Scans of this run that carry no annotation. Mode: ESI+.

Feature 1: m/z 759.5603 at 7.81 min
759.5594 (100), 325.2744 (1), 184.0760 (1), 115.1113 (1), 251.2028 (1), 455.2903 (1), 457.3577 (1), 453.3288 (1), 137.0995 (1)

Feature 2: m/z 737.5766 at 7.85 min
735.5195 (100), 137.0959 (12), 199.1733 (11), 513.3918 (10), 411.2285 (10), 481.3658 (10), 405.2962 (9), 115.1114 (9), 221.1920 (7), 207.1392 (7), 735.4173 (7), 225.1785 (7), 408.3142 (6), 155.1097 (6), 449.3424 (6), 482.3677 (6), 131.0855 (6), 183.1133 (5), 189.1284 (5), 317.2044 (5), 418.3299 (5)

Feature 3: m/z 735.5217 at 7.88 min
735.5212 (100), 731.5684 (8), 732.5745 (8), 189.1279 (7), 406.3133 (7), 238.0661 (7), 733.4133 (6), 732.4373 (5), 731.4661 (4)

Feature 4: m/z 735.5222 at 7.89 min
735.5201 (100), 731.4554 (7), 184.0761 (7), 115.1135 (7), 369.3043 (6), 514.4009 (6), 169.1197 (6), 251.1991 (5), 732.5800 (5), 405.2950 (4), 195.1402 (4), 161.0936 (4), 153.0891 (4)

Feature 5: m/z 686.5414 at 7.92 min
686.5436 (100), 353.2654 (48), 669.5226 (29), 369.2346 (16), 670.5241 (16), 157.0982 (15), 187.1148 (15), 684.2678 (14), 315.2890 (12), 684.4195 (12), 354.2647 (11), 683.4601 (10), 271.2604 (10), 133.0841 (10), 369.2859 (9), 374.3004 (9)

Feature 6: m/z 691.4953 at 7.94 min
691.4957 (100), 689.3613 (22), 688.4099 (7), 688.5427 (5), 369.2394 (5), 369.2903 (4), 408.3133 (3), 687.5546 (3), 237.1064 (3), 315.2022 (3), 370.2534 (2), 363.2262 (2)

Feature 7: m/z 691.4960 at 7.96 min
691.4957 (100), 689.3508 (19), 413.2642 (8), 688.4133 (7), 559.2841 (5), 689.5444 (4), 687.5433 (4), 412.2870 (3), 411.2669 (3)

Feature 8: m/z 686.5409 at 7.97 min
686.5377 (100), 353.2642 (24), 669.5054 (17), 404.3443 (15), 149.0611 (15), 375.3009 (14), 117.0883 (13), 374.3031 (13), 406.2552 (12), 354.2694 (11), 183.2109 (10), 666.4498 (10), 684.4222 (10), 231.1374 (9), 411.2521 (8), 509.4011 (8)

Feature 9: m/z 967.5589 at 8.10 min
967.5598 (100), 116.0774 (3), 293.2159 (3), 965.5996 (2), 964.4109 (2), 965.3968 (2)

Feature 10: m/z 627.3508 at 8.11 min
627.3508 (100), 625.2581 (17), 475.3006 (13), 625.3793 (10), 327.2296 (9), 538.2531 (7), 624.3984 (7), 191.1788 (6), 305.2491 (6), 565.2393 (5), 228.1403 (4), 175.0968 (4), 537.2474 (4), 465.2292 (4), 613.3454 (4), 624.2511 (4), 325.2751 (3), 233.1898 (3), 321.2439 (3), 377.1574 (3)

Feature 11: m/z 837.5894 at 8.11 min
837.5870 (100), 833.6293 (9), 377.3186 (9), 834.6556 (8), 376.3181 (7), 435.3067 (6), 479.3419 (5)

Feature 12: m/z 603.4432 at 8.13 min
603.4417 (100), 601.3500 (18), 325.2700 (10), 325.2150 (10), 600.3472 (9), 376.3125 (8), 601.3829 (8), 359.1647 (6), 172.1224 (5), 301.1396 (5), 600.4225 (5), 601.2639 (5), 601.4805 (5), 159.1066 (5), 369.2951 (4), 291.2014 (4)

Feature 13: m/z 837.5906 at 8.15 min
837.5912 (100), 376.3162 (12), 833.6465 (8), 834.6383 (4)

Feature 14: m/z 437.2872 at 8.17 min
437.2872 (100), 435.3049 (11)

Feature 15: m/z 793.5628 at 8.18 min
793.5667 (100), 790.6166 (5), 184.0743 (4), 789.6005 (3), 791.5352 (3), 221.1366 (3)

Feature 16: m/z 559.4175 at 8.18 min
559.4175 (100), 557.3932 (14), 172.0952 (14), 158.1164 (13), 254.1007 (10), 556.3502 (5)

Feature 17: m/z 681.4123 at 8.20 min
681.4118 (100), 149.0599 (9), 603.3859 (5), 679.4194 (5), 398.3006 (4), 376.3103 (3), 467.2920 (3), 527.3093 (3), 621.3904 (3), 663.3839 (3), 679.3489 (3), 335.2323 (2), 449.2755 (2), 468.2945 (2)

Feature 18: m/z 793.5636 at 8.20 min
793.5643 (100), 790.6077 (7), 177.1122 (4), 790.4472 (4), 184.0755 (3)

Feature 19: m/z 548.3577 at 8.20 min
149.0600 (100), 548.3572 (30), 150.0631 (14), 105.0332 (12)

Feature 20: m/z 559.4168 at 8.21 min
559.4169 (100), 557.3933 (8), 254.0980 (4), 556.3251 (4)

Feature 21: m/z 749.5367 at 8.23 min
749.5371 (100), 376.3181 (84), 377.3193 (16), 747.5257 (9), 121.0662 (9), 747.4299 (8), 745.5912 (8), 747.6118 (5), 577.5286 (5)

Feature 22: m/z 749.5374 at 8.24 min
749.5372 (100), 376.3191 (22), 377.3277 (7), 746.5956 (7), 121.0622 (5), 747.4841 (5), 138.0896 (4), 745.5954 (4), 202.1245 (4)

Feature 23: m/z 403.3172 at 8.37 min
403.3172 (100), 327.2271 (12), 364.3233 (8), 223.1667 (7), 363.3280 (7), 121.0667 (5)

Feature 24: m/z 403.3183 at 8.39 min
403.3183 (100), 363.3249 (15), 121.0604 (7), 145.0979 (6), 345.3231 (6), 251.1982 (6), 401.3106 (4)

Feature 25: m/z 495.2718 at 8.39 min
495.2695 (100), 425.2927 (7), 383.1457 (5), 172.0944 (5), 492.3286 (5)

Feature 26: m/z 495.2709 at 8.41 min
495.2730 (100), 327.1907 (6), 420.3507 (5)

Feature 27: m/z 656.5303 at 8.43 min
339.2860 (100), 340.2921 (23), 656.5280 (18), 157.1000 (11), 465.3712 (9), 639.5060 (9), 109.1013 (9), 183.2080 (8), 147.0818 (7), 271.2682 (7), 197.1324 (7), 272.2619 (7), 199.1459 (6), 640.5060 (6), 395.2924 (6), 505.4156 (5), 641.4180 (5), 315.2828 (5), 654.2968 (5), 173.1274 (5), 149.0944 (5), 341.2956 (5)

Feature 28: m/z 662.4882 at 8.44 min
662.4886 (100), 109.1016 (17), 659.4339 (14), 583.4102 (10), 348.2516 (9), 171.1242 (9), 429.2739 (9), 339.2827 (8), 347.2594 (8), 582.3889 (7), 159.1186 (7), 549.3507 (7), 147.1154 (7), 219.1136 (7), 173.1356 (7), 345.2640 (6), 393.2404 (6), 660.4402 (6)

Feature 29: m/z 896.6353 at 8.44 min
896.6335 (100), 437.2838 (17), 231.1549 (17), 892.6682 (15), 173.0991 (10), 893.4595 (10)

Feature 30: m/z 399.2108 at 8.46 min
399.2105 (100), 296.2956 (9), 339.2877 (6), 381.3147 (6), 144.0813 (5), 157.1056 (5), 156.1353 (5), 95.0845 (5), 173.0943 (5), 382.3058 (5), 187.1390 (4), 364.3529 (3)

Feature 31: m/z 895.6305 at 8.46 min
895.6340 (100), 892.6895 (12), 891.7386 (10), 893.6710 (9), 891.6713 (9), 696.4258 (9), 172.1344 (8), 437.2868 (7), 175.0957 (5)

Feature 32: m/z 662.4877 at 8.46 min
662.4865 (100), 345.7676 (15), 345.2607 (12), 109.1007 (11), 503.9275 (11), 119.0828 (10), 389.2388 (10), 660.4780 (9), 581.4113 (9), 659.4218 (9), 219.0497 (8), 641.4257 (7), 263.1735 (7), 344.2659 (6), 339.2831 (5)

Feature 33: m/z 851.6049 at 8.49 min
851.6053 (100), 437.2870 (14), 849.5044 (11), 847.6537 (8), 835.5494 (7), 848.6434 (6), 316.2801 (5)

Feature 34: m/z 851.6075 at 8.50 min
851.6045 (100), 848.6595 (7), 437.2871 (5), 847.6543 (5), 451.2424 (5), 161.1160 (4), 479.3076 (4)

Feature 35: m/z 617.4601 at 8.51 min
617.4594 (100), 339.2871 (19), 615.4631 (9), 615.3884 (8), 614.5146 (7), 413.9798 (5)

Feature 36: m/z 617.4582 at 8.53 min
617.4590 (100), 339.2868 (13), 117.0733 (10), 185.1285 (7), 615.3873 (7), 351.2394 (5)

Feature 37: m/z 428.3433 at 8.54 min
428.3455 (100), 408.3352 (35), 426.3479 (34), 333.1886 (23), 253.1933 (22), 173.1321 (21), 351.2887 (20), 131.0882 (16), 425.3779 (15), 213.1657 (14), 411.3181 (14)

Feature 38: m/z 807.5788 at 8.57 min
807.5800 (100), 804.4262 (10), 805.4396 (5), 803.6377 (5), 804.6057 (5), 319.2098 (4)

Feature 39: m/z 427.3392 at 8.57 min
427.3384 (100), 407.3304 (11), 269.1905 (10), 157.1021 (7), 311.2721 (6), 425.2765 (6), 287.2042 (6), 351.2846 (6), 291.2144 (5), 213.1632 (5), 185.1340 (5), 389.3123 (4), 425.3400 (4), 324.3200 (4), 297.2545 (4), 409.3412 (4), 134.0609 (4), 225.1699 (4), 309.2283 (4)

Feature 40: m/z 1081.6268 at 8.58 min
1081.6259 (100), 135.0768 (7), 1077.6638 (6), 1076.6671 (5)

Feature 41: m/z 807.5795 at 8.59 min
807.5816 (100), 805.4264 (9), 804.4203 (7), 803.6273 (6), 185.0944 (5), 184.0690 (5), 493.3213 (3), 402.3350 (3), 804.6382 (3), 803.4261 (3)

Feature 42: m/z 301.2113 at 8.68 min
258.2501 (100), 301.2121 (89), 257.2457 (28), 276.2614 (25), 240.2403 (22), 259.2509 (16), 275.2556 (12), 299.2788 (8), 109.1036 (7), 125.1311 (6), 241.2458 (6), 150.1333 (6), 260.2581 (6), 277.2642 (6), 126.1351 (5), 239.2396 (5), 103.0744 (5), 95.0839 (4)

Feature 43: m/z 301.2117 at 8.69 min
258.2505 (100), 301.2102 (77), 259.2537 (22), 276.2612 (20), 240.2384 (18), 257.2462 (14), 239.2365 (8), 275.2546 (6), 241.2435 (6), 103.0756 (5), 277.2612 (5), 123.1157 (4), 154.1288 (4)

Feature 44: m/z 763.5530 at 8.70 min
763.5528 (100), 184.0729 (11), 761.4774 (8), 365.2990 (7), 759.6036 (5), 759.4588 (5), 345.2033 (4), 760.4709 (4), 761.5776 (4), 177.1120 (4), 301.2055 (4), 483.3336 (4), 760.6013 (4), 157.1005 (3), 482.3658 (3), 181.1121 (3), 447.3132 (3), 761.4098 (3), 495.2970 (3), 125.0836 (3), 503.3053 (2), 759.5015 (2)

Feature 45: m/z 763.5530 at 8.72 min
763.5538 (100), 184.0730 (12), 365.2989 (7), 759.5960 (7), 760.5996 (6), 366.3044 (5), 761.5889 (4), 761.4748 (4), 301.2082 (4), 339.2855 (4), 175.1298 (3), 184.2137 (3), 748.4788 (3), 481.3613 (3), 173.0969 (3), 380.2923 (3), 351.2480 (3), 759.7527 (2), 302.2166 (2), 289.1435 (2), 450.3074 (2), 185.0761 (2)

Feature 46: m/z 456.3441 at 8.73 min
456.3458 (100), 198.9738 (11), 453.3297 (9), 216.0000 (8), 454.3352 (8), 424.3132 (8), 413.2716 (7), 339.2867 (7), 413.2359 (6), 201.9800 (6), 200.9765 (5), 454.2260 (5)

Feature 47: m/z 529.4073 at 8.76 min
529.4087 (100), 515.2454 (22), 500.2209 (5), 505.2562 (4), 487.2644 (2), 489.2173 (2), 527.3922 (2), 514.2438 (1), 471.1854 (1), 471.2508 (1), 485.1912 (1), 461.2342 (1), 473.2495 (1), 486.2084 (1), 527.3378 (1)

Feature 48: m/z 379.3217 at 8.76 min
379.3215 (100), 151.0942 (18), 159.1173 (16), 161.1314 (15), 295.2491 (13), 157.1034 (13), 173.1334 (11), 361.3326 (11), 133.0995 (10), 183.1183 (10), 177.1636 (10), 145.1000 (8), 105.0695 (8), 142.0766 (8), 185.1313 (8), 331.2127 (8), 131.0838 (7), 213.1630 (7), 119.0863 (7), 253.1878 (6), 211.1484 (6), 171.1176 (6)

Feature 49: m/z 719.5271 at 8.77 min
719.5283 (100), 184.0750 (8), 717.4066 (7), 717.4482 (6), 173.1192 (5), 290.2792 (5), 717.5059 (5), 315.2958 (5), 379.2940 (4), 715.5710 (4), 301.2141 (4), 365.2986 (4), 435.3086 (4), 155.0799 (3), 339.2839 (3), 373.2346 (3), 133.0884 (3)

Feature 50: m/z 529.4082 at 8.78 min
529.4089 (100), 515.2440 (21), 500.2209 (6), 505.2610 (4), 485.1951 (3), 487.2493 (2), 501.2255 (2), 471.2561 (2), 518.2369 (1), 489.2574 (1), 471.1873 (1), 477.2671 (1), 456.2377 (1), 473.2327 (1), 239.1515 (1), 238.1554 (1), 470.2459 (1)

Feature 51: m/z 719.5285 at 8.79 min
719.5272 (100), 717.4677 (10), 301.2136 (5), 716.5835 (4), 716.3904 (4), 393.2892 (4), 401.3062 (4), 380.3012 (4), 715.5778 (4), 365.2690 (3), 333.2275 (3)

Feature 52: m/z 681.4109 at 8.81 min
681.4117 (100), 604.3882 (10), 621.3824 (8), 339.2861 (8), 347.1687 (8), 679.4429 (8), 449.2701 (8), 365.3009 (8), 145.1028 (7), 109.0655 (7), 193.1172 (7), 603.3819 (6), 467.2864 (6), 605.3780 (5), 663.3909 (5), 678.4347 (5), 425.2768 (4), 643.4488 (4), 159.1174 (4), 353.3032 (4), 353.2702 (4), 451.2643 (4)

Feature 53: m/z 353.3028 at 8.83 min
353.3022 (100), 331.3114 (7), 335.2950 (5)

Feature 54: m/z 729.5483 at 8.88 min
729.5477 (100), 353.3002 (2), 727.4400 (2), 713.4479 (2), 327.2287 (2), 449.3086 (2), 253.2081 (1), 195.1805 (1), 726.4355 (1), 552.2703 (1), 328.2241 (1), 291.2041 (1), 485.3810 (1), 727.3145 (1), 356.2917 (1), 551.2604 (1), 697.5164 (1), 657.4652 (1), 496.3011 (1)

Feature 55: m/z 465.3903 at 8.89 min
465.3889 (100), 445.3689 (12), 463.2978 (9), 171.0624 (7), 271.2539 (6), 463.3661 (6)

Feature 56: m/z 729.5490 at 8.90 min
729.5490 (100), 397.3276 (4), 726.4398 (2), 159.1153 (1), 449.3261 (1), 184.0771 (1), 727.4138 (1), 398.3305 (1), 161.0988 (1), 347.2432 (1), 285.1522 (1), 173.1346 (1)

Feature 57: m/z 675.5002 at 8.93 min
675.5013 (100), 397.3267 (7), 673.4882 (6), 672.5478 (5), 673.4318 (4), 398.3348 (4), 393.2920 (4), 365.2931 (4), 383.2746 (4), 672.3807 (3), 376.2514 (3), 672.4822 (3)

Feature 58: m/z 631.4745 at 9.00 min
631.4755 (100), 629.3630 (11), 629.4224 (8), 629.3158 (6), 381.2854 (4)

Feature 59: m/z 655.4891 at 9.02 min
655.4888 (100), 653.4299 (22), 653.2894 (12), 407.2042 (9), 147.0800 (7), 173.0144 (6), 369.2630 (6), 405.2536 (6), 109.1002 (6), 141.0542 (5), 254.1052 (5), 389.2475 (5), 423.3042 (5), 179.1059 (4), 149.0965 (4), 225.1292 (4), 357.1974 (4), 198.1203 (4)

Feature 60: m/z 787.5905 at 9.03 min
787.5887 (100), 184.0726 (11), 785.4727 (10), 293.1628 (3), 667.3538 (3), 327.2398 (3)

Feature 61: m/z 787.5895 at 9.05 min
787.5894 (100), 184.0714 (8), 143.1411 (3), 785.4848 (2), 354.2985 (2), 784.5163 (2), 542.4291 (2), 279.2072 (2), 365.3014 (2), 353.3019 (1), 175.1325 (1), 712.4033 (1), 168.0651 (1), 307.2278 (1)

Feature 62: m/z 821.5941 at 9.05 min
821.5942 (100), 278.1813 (8), 819.4966 (7), 397.3242 (7), 511.3427 (6), 309.2404 (5), 817.6349 (5), 307.2042 (5), 159.1165 (4), 528.1922 (4), 819.6550 (4)

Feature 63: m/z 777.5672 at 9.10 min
777.5702 (100), 467.3488 (18), 332.2903 (15), 184.0735 (11), 775.4545 (10), 774.6258 (10), 774.4931 (9), 200.1643 (9), 773.6098 (9), 775.5013 (9), 775.5410 (8), 260.1713 (8), 397.3225 (8), 469.3383 (6), 231.1545 (5), 759.5629 (5)

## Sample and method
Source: Cyanobacteria
Mass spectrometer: maXis
Project: Cyanobacteria Plate 32 33 34
